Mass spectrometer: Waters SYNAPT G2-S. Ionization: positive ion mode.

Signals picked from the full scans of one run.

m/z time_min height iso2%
200.1433 0.26 3.5e4 -
381.2504 0.26 3.1e4 -
240.2321 0.26 2.3e4 -
409.1824 0.26 1.9e4 -
453.2082 0.26 1.7e4 -
497.2339 0.26 1.5e4 -
541.2595 0.26 1.1e4 -
585.2856 0.26 9.8e3 -
750.5594 0.26 8.7e3 -
366.1600 0.26 4.7e3 -
371.2272 0.26 3.4e3 -
246.1811 0.32 6.7e4 -
134.1176 0.32 1.7e4 -
284.1364 0.32 1.3e4 -
268.1637 0.32 5.6e3 -
156.1496 0.32 4.9e3 -
309.2169 0.32 3.6e3 -
102.0916 0.40 3.6e3 -
330.1573 0.40 3.0e3 -
762.2155 0.60 5.5e3 -
146.0812 0.60 2.6e3 -
610.1821 0.66 7.7e4 41
684.2005 0.66 6.7e4 51
758.2190 0.66 4.6e4 58
208.1695 0.66 2.7e4 -
536.1637 0.66 2.2e4 40
112.8959 0.66 2.1e4 -
550.6264 0.66 1.4e4 11
514.5323 0.66 1.1e4 -
458.4701 0.66 1.1e4 -
631.1109 0.66 1.0e4 47
705.1293 0.66 9.7e3 56
114.8933 0.66 9.7e3 -
139.9149 0.66 9.3e3 -
355.0693 0.66 6.7e3 -
281.0504 0.66 6.4e3 -
486.5016 0.66 6.3e3 -
780.1497 0.66 5.8e3 -
668.6149 0.66 4.9e3 -
696.6472 0.66 4.0e3 -
503.1065 0.66 3.7e3 -
429.0874 0.66 2.9e3 -
246.7838 0.66 2.9e3 -
214.2533 0.66 2.7e3 -
522.5960 0.66 2.7e3 -
640.5851 0.66 2.6e3 -
213.8473 0.66 2.5e3 -
287.7794 0.66 2.5e3 -
332.3307 0.75 5.5e5 -
304.2995 0.75 2.9e5 -
240.2684 0.75 1.4e4 -
368.4241 0.75 9.2e3 -
142.0351 0.75 4.8e3 -
362.3679 0.75 2.9e3 -
158.0124 0.75 2.5e3 -
247.0939 0.81 6.3e3 -
169.1333 0.89 7.3e3 -
381.1523 0.95 2.4e4 -
365.1788 0.95 3.9e3 -
430.3871 1.16 6.5e3 -
721.5040 1.24 1.1e6 10
663.4510 1.24 7.2e5 10
701.4071 1.24 2.1e5 17
607.3891 1.24 7.8e4 -
685.4330 1.24 4.7e4 -
680.4773 1.24 3.9e4 -
750.5190 1.24 2.2e4 -
499.1505 1.24 6.0e3 -
327.0776 1.24 4.3e3 -
402.3563 1.24 3.8e3 -
483.1774 1.24 3.2e3 -
434.3109 1.30 6.6e4 -
343.0734 1.30 1.9e4 -
399.2473 1.30 1.5e4 -
338.3413 1.30 1.3e4 -
430.2423 1.30 1.3e4 -
300.9921 1.30 8.8e3 -
371.1049 1.30 8.3e3 -
256.2628 1.30 6.4e3 -
429.2953 1.30 3.4e3 -
391.3399 1.30 2.9e3 -
461.1955 1.30 2.8e3 -
533.3431 1.38 3.7e4 -
489.3172 1.38 3.6e4 -
547.3584 1.38 2.9e4 -
591.3839 1.38 2.8e4 -
605.3995 1.38 2.4e4 -
561.3745 1.38 2.3e4 -
577.3691 1.38 2.3e4 -
512.4133 1.38 2.1e4 -
445.2911 1.38 2.1e4 -
503.3323 1.38 1.9e4 -
468.3875 1.38 1.9e4 -
611.3526 1.38 1.7e4 -
635.4108 1.38 1.7e4 -
567.3270 1.38 1.7e4 -
649.4259 1.38 1.7e4 -
556.4388 1.38 1.5e4 -
517.3478 1.38 1.4e4 -
407.3352 1.38 1.3e4 -
